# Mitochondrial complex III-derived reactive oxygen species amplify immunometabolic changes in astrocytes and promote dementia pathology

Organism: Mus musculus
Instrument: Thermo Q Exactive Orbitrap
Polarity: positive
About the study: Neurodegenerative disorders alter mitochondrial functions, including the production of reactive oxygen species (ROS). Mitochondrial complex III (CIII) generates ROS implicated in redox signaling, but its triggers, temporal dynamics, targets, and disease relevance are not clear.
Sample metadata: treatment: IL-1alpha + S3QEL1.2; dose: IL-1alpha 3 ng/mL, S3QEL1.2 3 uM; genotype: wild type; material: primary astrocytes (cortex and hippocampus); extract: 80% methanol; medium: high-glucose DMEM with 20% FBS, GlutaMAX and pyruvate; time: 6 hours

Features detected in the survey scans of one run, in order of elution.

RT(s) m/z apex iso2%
238 193.108 3.1e4 -
240 263.096 4.9e4 -
241 223.117 1.3e5 -
242 202.216 4.8e4 -
245 134.060 3.1e5 -
246 202.086 6.1e4 -
246 140.082 4.3e4 -
248 170.071 4.0e4 -
249 170.073 9.5e4 -
249 151.071 4.6e4 -
250 134.060 4.0e5 -
250 124.076 8.2e4 -
250 153.078 6.4e4 -
250 154.086 3.9e4 -
253 196.077 5.0e4 -
254 170.087 8.7e4 -
254 214.087 8.1e4 -
254 274.054 3.4e4 -
254 83.058 3.2e4 -
255 171.078 4.8e4 -
258 146.980 2.0e5 -
258 790.532 3.2e4 -
259 81.033 6.1e4 -
261 304.211 1.8e5 -
261 440.053 8.0e4 -
261 759.572 5.4e4 -
261 231.124 5.0e4 -
261 271.166 3.5e4 -
262 399.027 3.3e5 -
262 374.170 1.8e5 -
262 272.185 1.5e5 -
262 456.985 5.8e4 39
264 84.057 3.8e4 -
266 415.001 6.8e4 -
266 396.152 4.2e4 -
267 148.097 3.0e5 -
267 159.076 5.8e4 -
267 417.037 3.1e4 -
268 753.083 1.1e5 17
270 400.030 7.5e4 -
270 416.250 5.9e4 -
270 775.064 5.0e4 -
270 375.174 4.0e4 -
270 261.121 3.7e4 -
271 459.085 5.3e4 -
272 168.065 5.9e4 -
276 142.086 6.2e4 -
277 120.055 6.6e4 -
280 86.024 3.7e4 -
283 162.058 4.3e4 -
284 131.162 4.5e5 -
284 206.117 4.5e4 -
285 80.948 7.6e4 -
285 238.045 3.9e4 -
285 154.061 3.2e4 -
288 118.122 5.2e4 -
288 130.154 4.0e4 -
288 118.082 3.2e4 -
289 100.039 4.9e4 -
291 130.163 3.2e4 -
292 98.071 3.3e5 -
292 244.154 1.6e5 -
292 266.138 5.4e4 -
292 483.342 3.1e4 -
293 466.315 4.5e4 -
295 341.156 3.9e4 -
295 217.986 3.2e4 -
296 283.103 8.1e4 -
296 175.030 5.6e4 -
297 305.085 5.5e4 -
299 151.061 1.3e5 -
299 240.102 6.2e4 -
300 150.112 9.1e4 -
301 111.092 6.1e4 -
308 160.133 9.3e4 -
308 204.993 3.2e4 -
309 176.037 6.2e4 -
312 273.059 1.9e5 -
312 522.161 1.7e5 -
312 289.033 5.5e4 -
312 314.085 4.9e4 -
312 309.130 4.6e4 -
312 513.303 4.4e4 -
312 174.055 3.3e4 -
313 251.077 3.8e5 -
313 137.046 3.2e5 -
315 84.057 3.5e4 -
316 224.029 1.5e5 -
316 325.064 4.6e4 -
320 257.113 5.1e4 -
321 84.057 3.4e4 -
323 153.090 6.5e4 -
324 207.081 6.4e4 -
324 118.083 3.8e4 -
325 190.050 1.1e5 -
327 244.067 5.1e4 -
327 155.081 4.4e4 -
327 258.108 4.3e4 -
327 280.043 3.4e4 -
328 222.085 4.6e5 -
328 183.076 3.7e5 -
328 238.059 3.6e4 -
330 182.033 5.6e4 -
330 84.057 3.3e4 -
332 236.095 7.3e4 -
332 118.082 3.8e4 -
334 276.180 3.0e5 -
335 115.086 1.2e5 -
336 126.055 3.6e5 -
339 126.066 7.3e4 -
339 188.128 4.0e4 -
340 170.117 5.9e4 -
341 148.042 1.5e5 -
341 265.106 4.2e4 -
341 255.093 4.0e4 -
341 173.116 3.1e4 -
343 177.074 3.5e5 -
343 231.145 1.1e5 -
343 99.055 7.8e4 -
343 242.113 3.1e4 -
344 152.022 3.9e5 10
344 249.107 3.9e5 -
344 228.122 1.1e5 -
344 85.076 5.8e4 -
344 176.037 4.9e4 -
344 360.062 4.3e4 -
344 155.093 4.0e4 -
344 126.128 3.8e4 -
345 330.165 9.7e4 -
345 237.083 8.7e4 -
345 158.030 7.0e4 -
345 278.059 6.5e4 -
345 256.006 3.3e4 -
345 162.112 3.2e4 -
347 166.072 9.9e4 -
347 207.081 9.3e4 -
349 197.128 1.5e5 -
349 197.000 1.0e5 -
351 192.101 4.7e4 -
353 203.006 3.9e4 -
355 209.052 3.6e4 -
356 128.953 4.8e5 -
356 268.132 6.9e4 -
356 249.001 5.6e4 -
356 263.027 4.5e4 -
356 84.057 3.7e4 -
356 219.136 3.2e4 -
356 352.968 3.1e4 -
357 206.027 3.7e5 15
357 247.004 3.7e5 -
357 210.079 1.1e5 -
357 286.996 4.8e4 -
357 306.941 3.5e4 -
359 329.006 1.5e5 -
359 288.030 7.0e4 -
359 262.977 6.1e4 -
359 168.946 5.0e4 -
359 240.120 4.5e4 -
359 118.082 4.3e4 -
359 158.110 4.0e4 -
359 306.028 3.7e4 -
359 284.959 3.6e4 -
360 226.081 8.1e4 -
361 102.128 1.7e5 -
361 144.927 1.1e5 -
361 146.019 7.3e4 -
361 243.983 6.1e4 -
361 122.071 3.7e4 -
361 248.064 3.5e4 -
363 164.930 9.7e4 -
363 145.097 4.1e4 -
364 241.154 2.6e5 -
364 180.099 3.4e4 -
364 172.097 3.1e4 -
365 139.050 1.3e5 -
367 271.063 4.2e4 -
367 304.962 3.4e4 -
368 210.100 3.2e5 -
368 154.044 1.6e5 -
368 121.039 4.7e4 -
369 175.045 2.0e5 13
369 216.071 1.6e5 14
369 167.091 1.1e5 -
369 117.113 8.9e4 -
369 223.041 4.8e4 -
369 293.046 3.6e4 -
369 254.027 3.6e4 -
371 249.081 8.4e4 -
371 197.027 7.2e4 -
371 298.114 5.0e4 -
371 205.047 4.5e4 -
371 118.090 4.3e4 -
371 211.055 3.6e4 -
372 118.082 5.0e4 -
372 146.027 3.2e4 -
373 118.090 5.1e4 -
373 184.062 3.1e4 -
375 197.001 1.2e5 -
375 184.073 3.8e4 -
375 240.028 3.3e4 -
